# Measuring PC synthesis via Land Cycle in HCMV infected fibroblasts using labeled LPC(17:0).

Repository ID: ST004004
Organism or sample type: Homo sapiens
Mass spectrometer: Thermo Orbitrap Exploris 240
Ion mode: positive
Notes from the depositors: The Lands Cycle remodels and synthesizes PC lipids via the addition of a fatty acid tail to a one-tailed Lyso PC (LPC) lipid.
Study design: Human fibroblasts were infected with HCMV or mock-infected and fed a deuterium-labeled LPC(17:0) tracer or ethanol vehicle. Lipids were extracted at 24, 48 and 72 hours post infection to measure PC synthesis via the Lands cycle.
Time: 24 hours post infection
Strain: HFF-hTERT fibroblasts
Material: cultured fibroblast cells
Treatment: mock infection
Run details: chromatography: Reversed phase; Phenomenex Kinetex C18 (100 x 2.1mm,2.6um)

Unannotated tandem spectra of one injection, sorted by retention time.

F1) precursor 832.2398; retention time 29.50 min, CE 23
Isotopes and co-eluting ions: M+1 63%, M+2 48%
#m/z intensité
749.9943 8
609.7705 9
429.0880 15
388.1019 8
355.0699 100
345.3361 8
299.0624 20
298.1843 9
281.0509 21
228.9644 9
221.0849 17
202.0891 15

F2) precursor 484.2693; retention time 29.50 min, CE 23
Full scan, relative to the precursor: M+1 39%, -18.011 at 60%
#m/z intensité
484.2747 100
185.0439 26
81.9479 28
70.9778 25

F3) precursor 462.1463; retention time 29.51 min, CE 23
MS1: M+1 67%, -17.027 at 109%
#m/z intensité
322.8211 78
234.9698 82
161.0965 100
104.0018 75
64.9969 86

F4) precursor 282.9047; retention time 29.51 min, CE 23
#m/z intensité
172.1439 88
156.2143 74
134.3528 88
107.3783 76
98.6022 82
96.3584 89
92.9786 72
86.8777 100
86.4268 82
83.4914 75
76.8175 89
54.6812 78
54.3403 100
54.3188 92

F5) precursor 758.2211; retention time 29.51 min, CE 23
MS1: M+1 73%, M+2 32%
#m/z intensité
631.4930 6
503.1075 49
475.0023 5
429.0889 57
415.0374 32
359.0286 39
355.0696 37
341.0188 13
299.0618 100
295.1045 6
281.0511 38
239.0950 17
225.0432 10
221.0849 12
199.0789 6
167.0558 14
149.0452 16
80.9479 8

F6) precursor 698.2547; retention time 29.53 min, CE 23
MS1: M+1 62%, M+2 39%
#m/z intensité
617.5612 92
417.9055 81
325.1006 76
295.1032 100
228.9661 81
217.2472 75
166.9432 80
108.9928 76
106.0663 100

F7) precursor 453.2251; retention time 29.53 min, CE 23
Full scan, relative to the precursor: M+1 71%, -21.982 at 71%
#m/z intensité
453.2251 100
376.8710 21
228.9686 31
169.0196 20
160.0631 18
157.8039 20

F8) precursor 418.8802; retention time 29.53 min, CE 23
#m/z intensité
350.4858 94
293.1393 90
219.2669 88
139.7746 88
110.5038 92
85.7019 97
73.7078 94
67.9029 89
63.6552 82
63.2223 95
52.0981 100

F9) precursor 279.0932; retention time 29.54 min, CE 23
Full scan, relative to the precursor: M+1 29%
#m/z intensité
279.0934 100
185.1981 4
104.0119 4
86.9770 4
78.9519 4
77.9482 4
75.0777 4

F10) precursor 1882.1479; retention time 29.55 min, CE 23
#m/z intensité
1381.0686 30
848.5126 29
822.4760 29
676.7593 31
624.5128 35
255.2448 26
228.9700 100
185.3725 31

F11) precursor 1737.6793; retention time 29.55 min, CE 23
#m/z intensité
1182.2740 71
942.8026 70
926.4193 100
691.5875 68
685.6037 70
554.0590 64
519.8331 65
432.7494 74
409.7512 66
306.8126 66
296.7417 62

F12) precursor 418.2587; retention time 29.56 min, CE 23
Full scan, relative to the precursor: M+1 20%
#m/z intensité
286.8864 86
225.7842 88
191.8191 82
91.9436 100

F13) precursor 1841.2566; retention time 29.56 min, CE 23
#m/z intensité
1358.9542 62
1193.1085 74
1107.6089 66
809.7973 55
599.5236 56
348.0329 54
328.0055 50
279.5054 51
223.0998 63
215.7935 51
202.0892 100
186.2308 52

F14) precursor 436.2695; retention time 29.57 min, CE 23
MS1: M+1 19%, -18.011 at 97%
#m/z intensité
296.0930 57
221.1438 56
221.1299 47
202.0894 100
197.1042 53
59.0329 56

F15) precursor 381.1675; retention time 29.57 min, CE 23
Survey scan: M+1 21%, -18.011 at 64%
#m/z intensité
381.1671 100
308.0771 5
119.7486 5
111.6110 6
83.3219 6
67.1577 5
58.8303 6

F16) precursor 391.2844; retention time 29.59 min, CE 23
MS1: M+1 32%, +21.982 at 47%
#m/z intensité
354.8677 96
347.4072 100
324.2089 86
206.1259 91
201.0507 93

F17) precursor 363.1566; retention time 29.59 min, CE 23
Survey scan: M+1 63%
#m/z intensité
363.1569 100
345.7072 22
270.2439 21
233.0556 25
202.0660 41
82.9685 20

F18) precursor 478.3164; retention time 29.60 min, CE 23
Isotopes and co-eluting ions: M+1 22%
#m/z intensité
424.3567 44
320.9774 46
265.9313 56
240.0324 44
202.0894 100
190.1735 52
150.9111 47
141.9059 45
99.9009 49

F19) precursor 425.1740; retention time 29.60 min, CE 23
#m/z intensité
425.1753 100
409.5571 40
354.5558 36
228.9697 42
169.6057 33
85.8295 35
78.3050 39
57.2313 32
50.0087 33

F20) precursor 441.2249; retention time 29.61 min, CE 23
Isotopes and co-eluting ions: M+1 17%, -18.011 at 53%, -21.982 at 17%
#m/z intensité
441.2245 100
349.0558 3
262.7711 3
238.0355 3
231.9267 3
154.8017 4

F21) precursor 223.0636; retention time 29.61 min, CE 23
#m/z intensité
223.0632 100
181.3564 15
174.5539 15
113.6272 15
102.3250 21
62.8680 16
58.4240 17
57.5631 19
55.9823 14

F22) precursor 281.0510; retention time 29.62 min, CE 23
#m/z intensité
281.0510 29
202.0780 100
77.9935 16
77.9551 15
66.9086 13

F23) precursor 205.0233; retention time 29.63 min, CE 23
#m/z intensité
205.0232 100
203.0815 10
202.0781 62
176.9918 11
156.0868 10
138.0905 9
88.9783 13
59.9478 9

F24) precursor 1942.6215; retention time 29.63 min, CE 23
#m/z intensité
1665.9144 96
1479.7579 96
624.5135 100
408.3051 82

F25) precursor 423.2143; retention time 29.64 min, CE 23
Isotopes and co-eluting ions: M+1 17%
#m/z intensité
423.2138 100
209.0262 5
202.0780 26
157.5093 5
144.6863 5
69.6167 6
69.2271 5
65.2953 5

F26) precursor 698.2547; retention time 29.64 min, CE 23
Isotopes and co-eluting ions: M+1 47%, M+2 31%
#m/z intensité
483.8059 23
357.9583 18
335.7018 16
315.7305 20
314.7908 16
203.0836 17
202.0779 100
80.0826 16
77.0435 16

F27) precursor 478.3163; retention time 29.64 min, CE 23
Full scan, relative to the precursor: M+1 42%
#m/z intensité
450.3495 18
391.8746 17
202.0776 100
133.0305 19

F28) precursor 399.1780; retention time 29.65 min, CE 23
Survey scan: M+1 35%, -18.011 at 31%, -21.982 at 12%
#m/z intensité
399.1777 100
347.5834 2
240.3335 3
202.0774 17
183.4171 2
141.7687 2
139.4617 2
137.4624 2
137.4545 2
104.1894 2
96.6218 2
69.9523 2
50.7923 2

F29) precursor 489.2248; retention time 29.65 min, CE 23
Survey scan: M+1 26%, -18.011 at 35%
#m/z intensité
489.2255 100
418.9952 5
400.9846 7
350.9310 5
324.8792 5
202.0780 23
188.1432 5
119.1388 5

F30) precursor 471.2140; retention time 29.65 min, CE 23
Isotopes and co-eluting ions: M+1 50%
#m/z intensité
471.2128 91
405.2375 17
400.3550 15
272.0471 17
243.1646 17
202.0781 100
176.8473 19
121.8999 15
83.9099 16

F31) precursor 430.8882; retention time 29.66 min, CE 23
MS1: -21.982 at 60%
#m/z intensité
361.0270 20
360.0316 14
251.8372 12
228.9639 24
212.0741 13
202.0779 100
170.1759 12
156.1521 11
148.0835 14
136.0529 13
122.9474 15
71.0757 12
70.8901 13

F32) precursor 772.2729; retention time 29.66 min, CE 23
#m/z intensité
657.5724 14
586.4827 14
575.7109 15
572.7453 15
298.2863 15
202.0778 100
80.9479 20

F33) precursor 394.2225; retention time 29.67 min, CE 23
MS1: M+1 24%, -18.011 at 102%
#m/z intensité
334.2319 47
228.9614 97
202.0894 100
74.9868 44

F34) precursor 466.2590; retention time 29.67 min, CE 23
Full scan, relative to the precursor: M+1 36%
#m/z intensité
419.7594 96
375.9808 100
287.3441 95
64.8986 98
56.8898 90

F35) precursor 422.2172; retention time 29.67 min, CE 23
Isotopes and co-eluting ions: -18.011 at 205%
#m/z intensité
387.8029 23
333.0409 23
239.7268 23
228.9627 100
180.8731 26
51.0022 23

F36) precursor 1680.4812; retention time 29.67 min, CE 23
#m/z intensité
1492.6852 85
971.8793 96
799.4207 100
780.3044 76
511.1349 78
464.2838 93
426.6902 80
354.6876 80
235.7027 76

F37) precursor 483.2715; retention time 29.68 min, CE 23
#m/z intensité
228.9715 100
228.9560 48
211.9947 35
202.0895 64
163.8366 28
88.9784 33
61.9748 31

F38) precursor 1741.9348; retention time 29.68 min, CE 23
#m/z intensité
1177.1791 89
687.8980 86
472.2502 96
339.5351 85
259.2379 84
251.5328 90
228.9690 100
161.7024 91

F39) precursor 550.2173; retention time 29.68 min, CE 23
#m/z intensité
472.1486 89
350.1872 89
281.0400 86
265.8357 90
158.9669 94
86.9545 100

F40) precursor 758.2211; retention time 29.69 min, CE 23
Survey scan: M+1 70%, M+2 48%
#m/z intensité
758.2195 6
503.1070 52
474.9995 7
429.0892 65
415.0363 41
359.0281 34
355.0696 51
341.0181 11
300.0611 6
299.0618 100
295.1041 9
281.0508 32
239.0950 23
225.0433 13
221.0848 19
167.0559 6
149.0449 10
107.0272 6

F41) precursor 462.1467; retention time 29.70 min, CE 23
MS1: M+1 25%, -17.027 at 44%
#m/z intensité
322.2365 51
202.0894 100
62.9451 52
50.0199 44

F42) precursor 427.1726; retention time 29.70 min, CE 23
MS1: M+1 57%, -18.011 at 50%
#m/z intensité
427.1718 100
346.8724 23
263.8249 19
263.1046 22
234.2945 20
229.2250 23
188.1715 20
101.0518 21
87.9853 19
69.9538 21

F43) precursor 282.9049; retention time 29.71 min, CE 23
#m/z intensité
218.5561 92
136.7743 83
130.5528 100
124.2948 84
123.4809 73
87.4311 82
70.0998 89
55.2259 78
52.0425 74
51.4160 76

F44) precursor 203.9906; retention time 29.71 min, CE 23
#m/z intensité
203.9904 100
190.9225 14
80.9188 19

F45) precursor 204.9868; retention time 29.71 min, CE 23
#m/z intensité
204.9870 100
146.9610 12
142.0275 13
108.0604 13
88.9782 17

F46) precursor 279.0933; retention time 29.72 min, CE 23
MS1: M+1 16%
#m/z intensité
279.0933 100
253.2899 4
228.9709 14
172.1523 4
162.0012 4

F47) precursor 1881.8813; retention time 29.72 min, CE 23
#m/z intensité
809.4908 71
653.6747 67
409.8623 70
299.2593 54
228.9651 75
220.6011 61
202.0891 100
202.0659 97
200.6215 53
189.1348 65
171.9894 56

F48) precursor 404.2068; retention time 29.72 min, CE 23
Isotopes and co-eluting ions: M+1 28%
#m/z intensité
238.2270 28
228.9676 100
219.8974 26
193.1739 28
98.8981 32

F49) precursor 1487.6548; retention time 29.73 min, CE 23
#m/z intensité
883.5575 90
817.2100 100
428.7131 85
310.9081 83
168.1774 81

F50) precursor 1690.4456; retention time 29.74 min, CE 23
#m/z intensité
1193.6799 94
624.5311 77
604.0792 100
562.5721 82
398.2240 98
320.6143 80
283.7043 88
216.1273 93
191.0161 79
152.2790 78

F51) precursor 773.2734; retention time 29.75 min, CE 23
#m/z intensité
698.0483 87
594.5759 100
360.8675 96
334.9651 86
272.1033 85
199.8200 96
161.8070 78

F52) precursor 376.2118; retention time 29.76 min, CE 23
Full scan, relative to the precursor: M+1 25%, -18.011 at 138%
#m/z intensité
204.1998 89
170.0040 99
139.0032 93
120.1194 100
112.0390 98

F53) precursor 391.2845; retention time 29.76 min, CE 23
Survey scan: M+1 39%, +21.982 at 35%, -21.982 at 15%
#m/z intensité
202.0893 100
161.9534 55
104.9209 44
71.0471 50
70.9075 42
63.0774 47
59.0478 53

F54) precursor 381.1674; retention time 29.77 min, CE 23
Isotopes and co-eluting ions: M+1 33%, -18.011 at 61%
#m/z intensité
381.1672 100
271.3395 6
228.9617 7
218.8533 6
202.0894 10
104.9535 6
88.9784 8

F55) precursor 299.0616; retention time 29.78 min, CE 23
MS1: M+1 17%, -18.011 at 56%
#m/z intensité
299.0604 59
225.2413 55
225.1285 100
177.9247 66
150.8776 57
135.8597 55

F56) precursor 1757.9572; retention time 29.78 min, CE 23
#m/z intensité
998.1805 100
777.3693 91
580.2152 92
488.8302 88
440.6841 93
219.5387 92

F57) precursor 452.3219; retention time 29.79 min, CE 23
#m/z intensité
272.8296 26
228.9612 100
119.1124 27
66.9354 29
55.9642 28

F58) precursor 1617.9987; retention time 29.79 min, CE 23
#m/z intensité
1223.8516 100
1061.3341 78
977.0568 73
530.0215 79
505.7816 86
306.1798 68
291.2290 74

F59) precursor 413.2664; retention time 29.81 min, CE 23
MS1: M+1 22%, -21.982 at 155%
#m/z intensité
413.2657 100
301.1421 15
246.8566 15
241.7767 15
202.0893 30
181.9602 15
141.8277 14
129.8876 17
101.0621 18

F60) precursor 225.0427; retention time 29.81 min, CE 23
#m/z intensité
225.0432 100
202.0893 35
117.1060 20
